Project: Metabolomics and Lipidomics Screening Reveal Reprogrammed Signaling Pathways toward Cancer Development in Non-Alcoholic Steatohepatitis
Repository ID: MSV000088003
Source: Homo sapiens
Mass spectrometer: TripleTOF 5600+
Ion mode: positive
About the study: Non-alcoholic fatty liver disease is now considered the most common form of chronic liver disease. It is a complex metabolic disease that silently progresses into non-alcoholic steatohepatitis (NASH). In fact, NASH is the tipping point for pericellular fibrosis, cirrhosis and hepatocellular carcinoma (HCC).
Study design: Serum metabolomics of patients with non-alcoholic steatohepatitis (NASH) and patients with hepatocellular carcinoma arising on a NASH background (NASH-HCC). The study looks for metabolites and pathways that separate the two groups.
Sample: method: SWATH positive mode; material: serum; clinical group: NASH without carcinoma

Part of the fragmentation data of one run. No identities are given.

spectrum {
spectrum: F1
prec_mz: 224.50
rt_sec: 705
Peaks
73.065 = 20%, 91.053 = 13%, 95.083 = 14%, 111.116 = 17%, 112.894 = 13%, 119.085 = 13%, 121.065 = 13%, 129.070 = 17%, 131.084 = 18%, 133.101 = 20%,
140.999 = 16%, 149.022 = 100%, 151.070 = 25%, 151.105 = 14%, 155.070 = 21%, 159.064 = 35%, 160.073 = 21%, 161.097 = 17%, 165.054 = 21%, 177.051 = 17%,
193.077 = 14%, 200.164 = 21%, 203.059 = 13%, 203.150 = 13%, 205.160 = 84%, 206.159 = 27%, 207.031 = 16%, 207.160 = 22%, 209.026 = 20%, 214.084 = 16%,
215.085 = 15%, 217.107 = 14%, 217.194 = 22%, 219.173 = 14%, 220.179 = 19%, 222.107 = 24%
}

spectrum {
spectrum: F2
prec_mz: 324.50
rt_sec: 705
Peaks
85.028 = 31%, 107.073 = 11%, 112.896 = 18%, 114.893 = 9%, 133.084 = 9%, 157.108 = 9%, 169.081 = 10%, 187.113 = 9%, 189.095 = 12%, 199.168 = 10%,
213.103 = 12%, 225.092 = 11%, 227.116 = 15%, 229.100 = 15%, 241.098 = 37%, 242.103 = 14%, 252.105 = 8%, 255.110 = 26%, 283.106 = 40%, 287.219 = 10%,
291.210 = 8%, 299.140 = 14%, 301.166 = 9%, 302.140 = 9%, 302.235 = 11%, 307.089 = 15%, 307.134 = 14%, 312.223 = 17%, 313.234 = 14%, 314.231 = 100%,
315.134 = 36%, 315.235 = 20%, 316.137 = 18%, 317.132 = 22%, 318.122 = 8%, 321.135 = 15%
}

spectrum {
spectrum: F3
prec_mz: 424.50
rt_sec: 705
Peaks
112.893 = 7%, 133.093 = 10%, 135.113 = 7%, 149.023 = 7%, 201.164 = 10%, 207.032 = 9%, 211.138 = 8%, 221.082 = 16%, 229.177 = 12%, 240.159 = 13%,
275.161 = 11%, 277.213 = 7%, 295.097 = 21%, 296.101 = 8%, 315.071 = 7%, 321.259 = 9%, 322.251 = 7%, 329.161 = 12%, 339.266 = 16%, 341.016 = 12%,
401.235 = 9%, 407.154 = 11%, 409.192 = 17%, 410.208 = 18%, 412.162 = 11%, 412.241 = 12%, 413.272 = 7%, 414.159 = 8%, 414.232 = 13%, 414.298 = 100%,
415.171 = 15%, 415.301 = 47%, 416.307 = 12%, 420.264 = 8%, 421.154 = 7%, 422.329 = 9%
}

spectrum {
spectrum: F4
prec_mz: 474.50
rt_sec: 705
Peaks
112.896 = 16%, 147.065 = 29%, 207.033 = 18%, 221.082 = 36%, 222.082 = 13%, 281.048 = 21%, 295.103 = 35%, 297.100 = 14%, 341.015 = 100%, 342.017 = 36%,
343.014 = 26%, 369.122 = 42%, 370.120 = 20%, 371.120 = 13%, 429.081 = 87%, 430.088 = 26%, 431.082 = 46%, 432.082 = 12%, 443.127 = 12%, 445.119 = 81%,
446.122 = 32%, 447.119 = 28%, 453.203 = 23%, 454.283 = 17%, 459.167 = 29%, 460.174 = 12%, 462.143 = 14%, 463.134 = 17%, 463.224 = 26%, 464.217 = 18%,
465.206 = 15%, 465.294 = 23%, 469.130 = 16%, 470.254 = 21%, 471.142 = 18%, 472.224 = 12%
}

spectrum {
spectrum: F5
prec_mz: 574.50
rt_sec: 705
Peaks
197.080 = 45%, 369.157 = 32%, 373.202 = 22%, 379.218 = 38%, 401.189 = 25%, 417.171 = 33%, 495.190 = 30%, 528.264 = 19%, 537.288 = 22%, 545.307 = 27%,
551.244 = 45%, 553.240 = 40%, 554.305 = 21%, 555.253 = 100%, 556.266 = 47%, 557.266 = 61%, 559.474 = 20%, 560.342 = 48%, 561.315 = 36%, 561.472 = 40%,
563.301 = 23%, 564.300 = 20%, 565.382 = 20%, 567.249 = 35%, 567.331 = 20%, 569.266 = 89%, 570.296 = 63%, 571.166 = 30%, 571.268 = 38%, 572.272 = 58%
}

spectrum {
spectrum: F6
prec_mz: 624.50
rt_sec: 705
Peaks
180.103 = 10%, 221.085 = 19%, 281.050 = 9%, 305.185 = 11%, 339.267 = 14%, 355.068 = 68%, 356.075 = 22%, 357.078 = 11%, 400.988 = 9%, 414.304 = 100%,
415.306 = 46%, 430.286 = 10%, 601.207 = 10%, 603.365 = 10%, 605.339 = 11%, 606.181 = 8%, 606.315 = 8%, 607.265 = 12%, 607.343 = 10%, 607.432 = 10%,
608.354 = 17%, 609.342 = 20%, 609.454 = 9%, 610.185 = 95%, 611.189 = 56%, 611.341 = 15%, 612.186 = 49%, 613.186 = 22%, 613.341 = 11%, 614.201 = 9%,
615.446 = 11%, 616.461 = 16%, 617.477 = 13%, 618.315 = 8%, 619.491 = 23%, 620.481 = 11%
}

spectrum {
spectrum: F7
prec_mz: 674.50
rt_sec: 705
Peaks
341.021 = 61%, 343.206 = 32%, 355.067 = 36%, 429.087 = 67%, 430.093 = 35%, 500.326 = 23%, 547.220 = 20%, 588.217 = 25%, 647.249 = 32%, 649.322 = 20%,
651.316 = 100%, 651.462 = 26%, 652.303 = 41%, 652.378 = 26%, 653.293 = 28%, 654.313 = 26%, 655.303 = 51%, 657.218 = 35%, 658.350 = 22%, 662.289 = 23%,
663.315 = 25%, 664.307 = 44%, 665.279 = 45%, 665.362 = 28%, 665.851 = 50%, 666.340 = 32%, 667.333 = 70%, 668.162 = 30%, 668.293 = 21%, 668.362 = 19%,
669.290 = 34%, 670.390 = 35%, 671.206 = 25%, 671.331 = 22%
}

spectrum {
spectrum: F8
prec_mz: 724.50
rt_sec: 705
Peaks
177.087 = 18%, 299.159 = 16%, 311.013 = 17%, 515.102 = 28%, 639.336 = 18%, 684.269 = 17%, 699.280 = 22%, 699.779 = 16%, 701.361 = 16%, 702.384 = 31%,
704.410 = 41%, 705.211 = 18%, 705.298 = 30%, 706.407 = 20%, 707.343 = 27%, 708.331 = 18%, 709.350 = 39%, 710.367 = 37%, 711.355 = 100%, 712.267 = 20%,
713.319 = 16%, 715.286 = 48%, 717.433 = 16%, 719.240 = 17%, 720.205 = 43%, 721.206 = 80%, 722.195 = 41%, 722.362 = 33%
}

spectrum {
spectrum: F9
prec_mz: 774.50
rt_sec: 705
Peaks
274.095 = 32%, 429.095 = 31%, 504.111 = 20%, 719.423 = 23%, 734.325 = 24%, 752.429 = 18%, 753.375 = 18%, 755.381 = 100%, 756.288 = 21%, 756.397 = 27%,
756.549 = 24%, 757.370 = 29%, 757.420 = 30%, 758.227 = 17%, 758.562 = 41%, 759.221 = 33%, 759.275 = 24%, 759.360 = 23%, 759.579 = 33%, 760.241 = 65%,
761.196 = 32%, 761.397 = 36%, 762.250 = 24%, 766.209 = 27%, 767.159 = 18%, 767.354 = 17%, 767.413 = 27%, 768.499 = 18%, 771.354 = 27%, 772.287 = 27%
}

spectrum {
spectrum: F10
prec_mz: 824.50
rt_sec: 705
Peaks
215.138 = 16%, 216.141 = 11%, 328.222 = 24%, 343.208 = 100%, 344.214 = 17%, 355.069 = 10%, 427.287 = 19%, 703.385 = 18%, 717.426 = 10%, 800.424 = 11%,
802.306 = 12%, 804.264 = 12%, 805.518 = 12%, 813.386 = 18%, 817.436 = 15%
}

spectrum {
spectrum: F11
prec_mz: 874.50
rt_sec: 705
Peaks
204.087 = 39%, 274.091 = 100%, 292.104 = 54%, 366.139 = 37%, 530.528 = 30%, 622.459 = 32%, 678.390 = 30%, 850.602 = 61%, 851.438 = 31%, 852.476 = 33%,
855.206 = 40%, 855.445 = 73%, 855.659 = 38%, 857.944 = 32%, 858.622 = 38%, 859.484 = 44%, 861.449 = 48%, 862.431 = 59%, 864.350 = 59%, 864.500 = 38%,
865.045 = 46%, 865.378 = 51%, 866.411 = 50%, 868.422 = 34%, 870.369 = 63%, 870.508 = 44%, 871.532 = 36%, 872.304 = 34%
}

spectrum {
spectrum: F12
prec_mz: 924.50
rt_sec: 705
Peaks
186.074 = 31%, 204.085 = 54%, 274.090 = 100%, 292.101 = 62%, 900.964 = 26%, 902.378 = 36%, 903.434 = 35%, 909.534 = 29%, 910.863 = 26%, 912.298 = 34%,
916.415 = 25%, 918.148 = 25%, 918.241 = 25%, 919.939 = 28%, 920.430 = 34%, 921.501 = 41%, 922.917 = 41%
}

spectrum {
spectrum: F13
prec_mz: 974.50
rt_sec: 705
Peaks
186.078 = 22%, 204.087 = 24%, 217.085 = 27%, 274.093 = 100%, 292.108 = 42%, 657.238 = 31%, 951.065 = 27%, 951.357 = 33%, 952.914 = 24%, 953.473 = 23%,
953.656 = 26%, 953.799 = 43%, 953.933 = 26%, 954.663 = 26%, 956.598 = 25%, 956.896 = 24%, 957.247 = 23%, 957.458 = 27%, 959.500 = 27%, 959.809 = 23%,
959.947 = 29%, 960.242 = 61%, 962.536 = 29%, 963.127 = 56%, 963.385 = 48%, 964.795 = 26%, 965.382 = 28%, 965.939 = 27%, 966.382 = 26%, 968.325 = 26%,
971.380 = 31%
}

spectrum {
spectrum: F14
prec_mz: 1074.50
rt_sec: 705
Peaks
204.088 = 31%, 274.096 = 72%, 292.104 = 36%, 343.210 = 40%, 366.139 = 28%, 1051.953 = 23%, 1052.066 = 33%, 1052.175 = 35%, 1052.283 = 34%, 1052.416 = 29%,
1052.621 = 23%, 1053.783 = 28%, 1054.050 = 28%, 1054.279 = 23%, 1054.541 = 38%, 1054.806 = 32%, 1056.626 = 26%, 1056.958 = 27%, 1057.782 = 37%, 1058.030 = 51%,
1058.288 = 58%, 1058.543 = 100%, 1058.798 = 69%, 1059.047 = 53%, 1059.300 = 40%, 1059.549 = 32%, 1063.535 = 30%, 1063.771 = 22%, 1064.547 = 23%, 1067.260 = 31%,
1067.512 = 31%, 1067.776 = 35%, 1068.034 = 35%, 1068.283 = 26%, 1068.524 = 38%, 1068.783 = 24%
}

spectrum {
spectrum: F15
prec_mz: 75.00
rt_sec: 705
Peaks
51.022 = 3%, 53.002 = 12%, 53.036 = 7%, 55.051 = 2%, 56.051 = 2%, 58.067 = 5%, 59.048 = 100%, 60.051 = 6%, 60.079 = 5%, 61.030 = 24%,
69.041 = 12%, 70.065 = 11%, 72.076 = 3%
}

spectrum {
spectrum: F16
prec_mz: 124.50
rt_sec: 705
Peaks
51.023 = 5%, 53.038 = 4%, 55.054 = 4%, 57.035 = 6%, 58.064 = 55%, 59.048 = 37%, 59.070 = 20%, 61.034 = 10%, 65.038 = 19%, 67.053 = 12%,
69.068 = 4%, 70.063 = 9%, 72.080 = 17%, 73.064 = 11%, 77.038 = 16%, 79.051 = 9%, 80.047 = 4%, 84.956 = 4%, 86.096 = 5%, 89.061 = 4%,
91.053 = 7%, 93.030 = 5%, 95.048 = 4%, 96.044 = 4%, 100.073 = 7%, 102.091 = 5%, 106.062 = 6%, 107.066 = 11%, 108.079 = 7%, 109.009 = 8%,
114.090 = 10%, 115.080 = 21%, 118.085 = 100%, 119.086 = 6%, 121.029 = 6%, 122.094 = 9%
}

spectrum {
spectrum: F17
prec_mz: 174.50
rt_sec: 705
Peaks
59.048 = 27%, 73.064 = 21%, 79.053 = 20%, 84.962 = 25%, 93.071 = 36%, 96.949 = 21%, 103.044 = 20%, 105.070 = 26%, 107.080 = 22%, 109.103 = 21%,
114.892 = 35%, 114.961 = 100%, 117.066 = 30%, 120.081 = 23%, 121.032 = 35%, 123.116 = 20%, 128.055 = 34%, 130.066 = 22%, 135.045 = 45%, 135.107 = 25%,
142.993 = 94%, 149.024 = 87%, 149.115 = 33%, 151.074 = 34%, 151.113 = 20%, 153.131 = 27%, 156.086 = 23%, 158.095 = 23%, 159.056 = 23%, 162.116 = 49%,
163.039 = 78%, 163.080 = 21%, 167.108 = 21%, 170.096 = 46%, 171.027 = 21%, 171.153 = 22%
}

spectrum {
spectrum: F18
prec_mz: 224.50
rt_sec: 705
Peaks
57.068 = 13%, 59.048 = 12%, 69.069 = 16%, 73.065 = 15%, 77.038 = 14%, 79.052 = 13%, 81.070 = 13%, 91.054 = 12%, 93.069 = 17%, 111.115 = 15%,
119.085 = 15%, 123.081 = 12%, 131.092 = 12%, 141.001 = 15%, 145.099 = 20%, 147.117 = 10%, 149.023 = 100%, 159.065 = 24%, 165.058 = 15%, 173.080 = 13%,
175.092 = 13%, 177.054 = 11%, 177.128 = 12%, 192.108 = 14%, 193.087 = 13%, 195.073 = 11%, 199.142 = 15%, 201.138 = 12%, 203.149 = 15%, 205.158 = 79%,
206.170 = 15%, 207.038 = 14%, 217.105 = 12%, 219.172 = 20%, 220.182 = 27%, 221.078 = 14%
}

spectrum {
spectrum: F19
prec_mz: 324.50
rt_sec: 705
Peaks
85.027 = 31%, 112.894 = 12%, 167.071 = 14%, 188.092 = 11%, 213.102 = 22%, 225.135 = 12%, 226.071 = 21%, 227.113 = 15%, 229.097 = 11%, 240.087 = 17%,
241.096 = 41%, 255.109 = 26%, 255.155 = 11%, 257.101 = 10%, 273.175 = 11%, 275.102 = 16%, 283.106 = 60%, 284.110 = 11%, 299.141 = 18%, 300.138 = 14%,
301.130 = 19%, 302.233 = 37%, 307.129 = 14%, 307.244 = 16%, 308.138 = 10%, 311.094 = 14%, 311.203 = 12%, 312.215 = 17%, 314.162 = 10%, 314.231 = 100%,
315.134 = 53%, 315.235 = 17%, 316.133 = 10%, 317.127 = 12%, 318.217 = 15%, 321.127 = 15%
}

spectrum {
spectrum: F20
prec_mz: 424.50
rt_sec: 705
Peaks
73.044 = 15%, 112.894 = 13%, 114.892 = 11%, 133.089 = 7%, 145.099 = 8%, 147.067 = 8%, 149.022 = 11%, 185.119 = 12%, 207.033 = 18%, 213.165 = 10%,
215.179 = 9%, 221.084 = 15%, 222.085 = 8%, 223.069 = 7%, 231.175 = 9%, 281.052 = 8%, 295.102 = 21%, 297.090 = 9%, 321.254 = 14%, 339.274 = 20%,
340.257 = 9%, 341.020 = 8%, 353.156 = 9%, 387.142 = 7%, 400.250 = 10%, 401.155 = 8%, 401.244 = 9%, 402.205 = 8%, 407.217 = 8%, 413.114 = 7%,
414.293 = 100%, 415.299 = 43%, 416.312 = 12%, 418.190 = 13%, 419.206 = 15%, 421.195 = 16%
}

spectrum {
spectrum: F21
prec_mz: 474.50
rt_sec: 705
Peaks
112.896 = 15%, 147.068 = 21%, 207.034 = 20%, 221.088 = 40%, 223.081 = 13%, 281.052 = 30%, 295.104 = 24%, 297.118 = 12%, 306.208 = 15%, 341.022 = 53%,
342.021 = 28%, 343.021 = 20%, 369.127 = 44%, 370.121 = 13%, 382.361 = 14%, 383.348 = 13%, 429.091 = 70%, 430.092 = 34%, 431.088 = 19%, 445.122 = 100%,
446.126 = 45%, 447.117 = 20%, 451.278 = 15%, 453.210 = 20%, 455.168 = 20%, 459.168 = 15%, 461.188 = 13%, 462.159 = 16%, 462.264 = 19%, 463.150 = 12%,
464.232 = 23%, 465.214 = 16%, 469.199 = 24%, 471.141 = 16%, 471.279 = 15%, 472.152 = 14%
}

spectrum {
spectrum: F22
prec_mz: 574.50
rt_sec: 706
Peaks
197.078 = 40%, 379.204 = 37%, 417.167 = 23%, 551.214 = 34%, 551.279 = 43%, 552.244 = 44%, 553.227 = 32%, 553.290 = 22%, 555.241 = 100%, 556.257 = 53%,
557.082 = 18%, 557.265 = 28%, 558.281 = 21%, 559.299 = 30%, 559.495 = 19%, 561.256 = 44%, 561.315 = 34%, 561.471 = 40%, 563.206 = 29%, 563.299 = 32%,
564.293 = 27%, 565.258 = 23%, 566.340 = 33%, 567.231 = 49%, 567.338 = 20%, 569.263 = 100%, 570.305 = 25%, 571.253 = 42%, 572.237 = 19%, 572.276 = 70%
}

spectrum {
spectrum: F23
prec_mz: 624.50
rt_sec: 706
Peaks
180.102 = 12%, 221.086 = 13%, 266.999 = 6%, 281.053 = 10%, 305.184 = 7%, 339.273 = 10%, 347.142 = 9%, 355.072 = 49%, 356.070 = 16%, 357.069 = 12%,
414.300 = 100%, 415.304 = 28%, 448.307 = 6%, 601.201 = 8%, 602.373 = 7%, 603.359 = 6%, 605.196 = 9%, 605.339 = 7%, 607.274 = 6%, 607.347 = 15%,
608.354 = 22%, 609.341 = 9%, 610.187 = 59%, 611.185 = 35%, 612.180 = 30%, 612.256 = 7%, 613.186 = 13%, 613.338 = 17%, 614.194 = 7%, 614.320 = 8%,
615.443 = 9%, 617.458 = 8%, 619.495 = 14%, 620.392 = 8%, 621.262 = 10%
}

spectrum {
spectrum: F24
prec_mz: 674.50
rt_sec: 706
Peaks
204.083 = 20%, 341.014 = 35%, 343.206 = 33%, 347.136 = 23%, 355.073 = 18%, 366.137 = 27%, 429.084 = 30%, 430.082 = 23%, 461.155 = 25%, 480.267 = 19%,
486.273 = 32%, 492.240 = 22%, 498.325 = 20%, 629.213 = 25%, 651.315 = 100%, 652.294 = 22%, 653.292 = 22%, 655.308 = 25%, 657.244 = 66%, 657.339 = 29%,
659.352 = 22%, 660.313 = 19%, 662.285 = 27%, 663.256 = 29%, 663.299 = 28%, 663.382 = 27%, 664.307 = 31%, 664.415 = 27%, 665.307 = 25%, 667.333 = 49%,
668.284 = 40%, 669.341 = 32%, 670.367 = 19%, 671.210 = 19%, 671.317 = 19%, 672.387 = 21%
}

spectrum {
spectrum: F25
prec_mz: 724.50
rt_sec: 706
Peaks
177.083 = 22%, 499.133 = 36%, 515.108 = 50%, 517.118 = 36%, 688.161 = 20%, 690.262 = 22%, 700.751 = 20%, 701.375 = 18%, 703.373 = 24%, 704.168 = 17%,
704.405 = 23%, 705.309 = 28%, 705.378 = 20%, 707.367 = 23%, 707.560 = 21%, 708.302 = 21%, 709.360 = 49%, 710.361 = 19%, 711.359 = 77%, 712.365 = 38%,
713.349 = 51%, 713.443 = 21%, 714.377 = 28%, 714.421 = 17%, 715.314 = 50%, 716.324 = 32%, 717.305 = 30%, 719.303 = 18%, 720.498 = 18%, 721.216 = 100%,
721.378 = 21%, 722.217 = 27%
}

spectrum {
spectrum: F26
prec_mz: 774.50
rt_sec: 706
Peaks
184.074 = 19%, 274.095 = 36%, 292.101 = 24%, 685.348 = 27%, 746.358 = 19%, 752.345 = 31%, 753.349 = 39%, 755.388 = 100%, 755.830 = 25%, 756.391 = 31%,
757.300 = 20%, 757.407 = 22%, 758.223 = 56%, 758.364 = 22%, 758.580 = 34%, 759.186 = 25%, 759.393 = 59%, 759.607 = 42%, 760.232 = 52%, 760.399 = 20%,
761.211 = 41%, 761.377 = 22%, 762.367 = 25%, 762.671 = 25%, 763.303 = 21%, 764.122 = 20%, 766.189 = 26%, 767.447 = 25%, 768.381 = 23%, 769.334 = 18%,
769.412 = 31%, 770.270 = 20%, 770.359 = 18%, 771.331 = 20%, 772.318 = 34%
}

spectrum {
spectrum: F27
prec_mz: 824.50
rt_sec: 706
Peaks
215.139 = 19%, 328.218 = 25%, 343.210 = 100%, 427.289 = 15%, 703.407 = 15%, 804.173 = 18%, 804.371 = 20%, 805.265 = 13%, 805.369 = 13%, 812.329 = 25%,
814.405 = 27%, 814.532 = 13%, 815.429 = 15%, 815.585 = 15%, 817.210 = 19%, 822.353 = 13%
}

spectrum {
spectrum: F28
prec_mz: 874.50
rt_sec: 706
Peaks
204.087 = 58%, 274.090 = 89%, 292.103 = 93%, 343.215 = 54%, 787.415 = 40%, 850.853 = 36%, 851.015 = 42%, 851.438 = 49%, 852.384 = 38%, 853.394 = 36%,
854.428 = 51%, 855.238 = 38%, 855.818 = 51%, 857.326 = 57%, 857.402 = 42%, 858.386 = 62%, 858.495 = 63%, 859.221 = 59%, 859.678 = 38%, 861.173 = 38%,
861.465 = 100%, 862.455 = 72%, 862.854 = 55%, 863.441 = 68%, 864.608 = 42%, 865.454 = 36%, 866.437 = 62%, 870.931 = 38%, 871.396 = 53%
}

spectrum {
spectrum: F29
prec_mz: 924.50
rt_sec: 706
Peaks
186.078 = 27%, 204.087 = 48%, 217.084 = 18%, 274.095 = 100%, 292.101 = 43%, 366.138 = 22%, 805.333 = 19%, 828.311 = 23%, 897.536 = 41%, 905.443 = 40%,
905.615 = 18%, 906.270 = 25%, 910.452 = 20%, 913.619 = 19%, 917.849 = 28%, 918.785 = 20%, 919.495 = 19%, 919.651 = 23%, 919.914 = 23%, 920.368 = 32%,
922.401 = 29%
}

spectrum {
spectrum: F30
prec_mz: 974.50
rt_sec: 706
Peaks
204.089 = 36%, 274.094 = 100%, 292.106 = 61%, 569.247 = 25%, 944.410 = 25%, 951.158 = 30%, 951.270 = 40%, 951.936 = 48%, 954.099 = 24%, 954.385 = 30%,
954.797 = 54%, 955.085 = 31%, 955.389 = 34%, 957.334 = 32%, 957.524 = 25%, 959.658 = 51%, 959.821 = 34%, 959.958 = 52%, 960.100 = 67%, 960.237 = 36%,
960.369 = 29%, 960.488 = 27%, 961.263 = 34%, 963.070 = 23%, 963.260 = 27%, 963.371 = 26%, 963.523 = 28%, 963.745 = 24%, 963.965 = 31%, 964.454 = 25%,
965.524 = 43%, 966.716 = 37%, 969.539 = 35%, 971.381 = 26%, 972.101 = 30%, 972.683 = 23%
}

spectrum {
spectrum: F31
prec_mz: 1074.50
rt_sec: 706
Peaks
204.085 = 45%, 274.091 = 100%, 292.102 = 58%, 343.207 = 27%, 366.140 = 29%, 657.240 = 27%, 1051.728 = 33%, 1051.943 = 38%, 1052.064 = 53%, 1052.175 = 57%,
1052.285 = 31%, 1052.393 = 43%, 1052.506 = 38%, 1052.619 = 30%, 1052.733 = 21%, 1054.292 = 40%, 1054.541 = 22%, 1054.804 = 37%, 1055.064 = 23%, 1056.042 = 23%,
1056.390 = 21%, 1056.502 = 30%, 1056.620 = 25%, 1056.737 = 34%, 1056.850 = 28%, 1057.060 = 31%, 1057.785 = 32%, 1058.035 = 38%, 1058.282 = 43%, 1058.544 = 65%,
1058.796 = 43%, 1059.047 = 42%, 1059.294 = 36%, 1064.036 = 27%, 1067.533 = 29%, 1068.026 = 29%
}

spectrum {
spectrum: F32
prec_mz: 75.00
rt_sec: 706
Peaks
51.023 = 5%, 53.000 = 11%, 55.054 = 14%, 56.047 = 3%, 59.049 = 100%, 60.044 = 5%, 60.080 = 10%, 61.030 = 13%, 61.040 = 7%, 65.036 = 7%,
69.043 = 21%, 70.064 = 8%, 72.045 = 7%, 73.062 = 4%
}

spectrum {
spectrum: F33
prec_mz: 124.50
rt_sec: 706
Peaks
55.053 = 7%, 56.050 = 9%, 58.066 = 55%, 59.048 = 36%, 59.072 = 15%, 60.046 = 5%, 61.028 = 6%, 65.040 = 34%, 67.051 = 7%, 70.066 = 10%,
72.081 = 15%, 73.064 = 20%, 74.068 = 9%, 77.039 = 12%, 78.034 = 8%, 79.055 = 12%, 84.082 = 7%, 91.056 = 18%, 93.057 = 11%, 95.042 = 11%,
103.053 = 7%, 105.064 = 5%, 106.061 = 17%, 107.053 = 5%, 107.065 = 14%, 108.081 = 8%, 109.012 = 7%, 109.066 = 5%, 111.076 = 5%, 112.896 = 6%,
115.061 = 5%, 115.101 = 8%, 117.073 = 10%, 118.087 = 100%, 121.027 = 29%, 122.098 = 17%
}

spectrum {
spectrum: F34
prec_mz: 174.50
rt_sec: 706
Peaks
59.050 = 14%, 84.962 = 14%, 85.067 = 16%, 89.065 = 19%, 93.069 = 17%, 96.950 = 25%, 105.037 = 15%, 105.068 = 17%, 107.050 = 19%, 112.896 = 15%,
114.963 = 74%, 117.062 = 15%, 117.080 = 18%, 124.081 = 18%, 128.061 = 21%, 130.070 = 17%, 131.083 = 23%, 133.068 = 14%, 135.047 = 31%, 135.098 = 23%,
141.071 = 18%, 142.994 = 100%, 143.117 = 13%, 149.022 = 65%, 150.029 = 18%, 155.104 = 19%, 156.088 = 15%, 158.156 = 24%, 159.106 = 16%, 162.116 = 21%,
163.037 = 13%, 163.125 = 18%, 169.089 = 26%, 170.095 = 48%, 171.023 = 26%, 171.153 = 20%
}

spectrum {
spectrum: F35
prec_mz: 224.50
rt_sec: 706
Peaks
55.055 = 17%, 57.070 = 13%, 67.056 = 13%, 69.071 = 23%, 73.066 = 19%, 77.039 = 29%, 79.056 = 21%, 91.056 = 34%, 93.070 = 22%, 95.085 = 14%,
105.071 = 13%, 111.117 = 19%, 121.029 = 19%, 121.099 = 13%, 129.072 = 25%, 133.088 = 14%, 141.002 = 22%, 145.104 = 13%, 147.118 = 12%, 149.025 = 100%,
151.075 = 18%, 155.078 = 17%, 158.032 = 12%, 159.066 = 21%, 163.078 = 19%, 165.055 = 12%, 177.056 = 14%, 189.131 = 15%, 203.067 = 16%, 204.090 = 16%,
205.160 = 94%, 206.165 = 21%, 207.168 = 13%, 217.110 = 20%, 219.175 = 35%, 220.182 = 29%
}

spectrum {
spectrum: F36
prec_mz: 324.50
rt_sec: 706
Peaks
85.027 = 21%, 111.115 = 13%, 112.895 = 23%, 193.128 = 15%, 195.097 = 15%, 197.070 = 11%, 199.167 = 14%, 212.095 = 15%, 223.164 = 12%, 226.074 = 13%,
227.116 = 34%, 241.097 = 45%, 242.087 = 33%, 255.111 = 36%, 263.101 = 20%, 283.108 = 52%, 287.139 = 21%, 289.281 = 14%, 291.201 = 13%, 297.126 = 15%,
299.138 = 18%, 301.108 = 17%, 302.233 = 37%, 305.161 = 15%, 307.091 = 16%, 307.131 = 13%, 309.111 = 13%, 312.211 = 18%, 313.091 = 17%, 313.215 = 16%,
314.230 = 100%, 315.134 = 58%, 315.234 = 28%, 316.144 = 16%, 317.124 = 27%, 321.122 = 39%
}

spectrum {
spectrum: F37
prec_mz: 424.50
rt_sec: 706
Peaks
112.896 = 9%, 114.894 = 7%, 149.027 = 10%, 185.124 = 5%, 207.036 = 15%, 221.089 = 19%, 225.060 = 6%, 239.182 = 7%, 241.205 = 8%, 295.103 = 15%,
296.113 = 7%, 322.272 = 7%, 339.272 = 22%, 341.020 = 8%, 369.142 = 5%, 387.162 = 9%, 402.179 = 8%, 405.210 = 9%, 406.147 = 8%, 407.170 = 10%,
407.228 = 6%, 409.197 = 10%, 409.283 = 6%, 410.137 = 6%, 410.293 = 8%, 411.184 = 9%, 412.267 = 6%, 413.235 = 7%, 414.300 = 100%, 415.185 = 8%,
415.310 = 41%, 416.113 = 12%, 416.255 = 7%, 416.314 = 11%, 419.191 = 10%, 421.239 = 13%
}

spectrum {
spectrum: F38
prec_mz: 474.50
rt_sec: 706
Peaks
112.895 = 15%, 147.066 = 22%, 207.033 = 27%, 221.086 = 48%, 223.070 = 14%, 262.757 = 15%, 281.049 = 26%, 295.107 = 39%, 296.101 = 16%, 341.017 = 100%,
342.019 = 23%, 343.016 = 19%, 369.124 = 50%, 370.130 = 13%, 397.838 = 15%, 419.195 = 11%, 429.086 = 94%, 430.093 = 38%, 431.087 = 39%, 445.117 = 92%,
446.124 = 48%, 447.123 = 20%, 448.117 = 16%, 453.200 = 31%, 455.136 = 15%, 455.251 = 15%, 459.172 = 18%, 462.150 = 19%, 463.157 = 15%, 464.219 = 16%,
464.292 = 13%, 465.233 = 19%, 467.213 = 18%, 469.226 = 13%, 471.142 = 17%, 471.294 = 13%
}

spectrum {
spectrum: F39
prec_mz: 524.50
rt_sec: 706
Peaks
147.065 = 19%, 148.067 = 9%, 221.084 = 17%, 281.052 = 100%, 282.049 = 28%, 283.047 = 12%, 299.063 = 11%, 326.971 = 16%, 337.255 = 8%, 341.026 = 15%,
363.249 = 8%, 414.296 = 13%, 415.039 = 22%, 416.028 = 9%, 417.032 = 12%, 462.261 = 11%, 497.276 = 12%, 502.275 = 11%, 503.101 = 48%, 503.289 = 11%,
504.117 = 19%, 504.275 = 12%, 505.104 = 13%, 505.223 = 8%, 507.200 = 8%, 507.319 = 10%, 508.242 = 8%, 509.215 = 9%, 516.305 = 7%, 517.313 = 12%,
519.139 = 15%, 519.221 = 7%, 520.133 = 10%, 521.150 = 24%, 522.189 = 11%, 522.252 = 9%
}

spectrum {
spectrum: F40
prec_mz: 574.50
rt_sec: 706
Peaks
197.082 = 53%, 397.853 = 35%, 417.161 = 48%, 551.214 = 26%, 552.249 = 29%, 553.247 = 100%, 553.344 = 40%, 554.238 = 54%, 555.264 = 99%, 556.279 = 78%,
557.230 = 50%, 558.266 = 42%, 559.118 = 35%, 559.348 = 33%, 559.475 = 36%, 560.226 = 29%, 561.279 = 41%, 562.158 = 42%, 563.191 = 49%, 564.352 = 35%,
565.312 = 46%, 566.317 = 27%, 567.246 = 45%, 568.287 = 31%, 569.243 = 27%, 569.306 = 56%, 570.302 = 71%, 571.246 = 72%, 572.270 = 48%
}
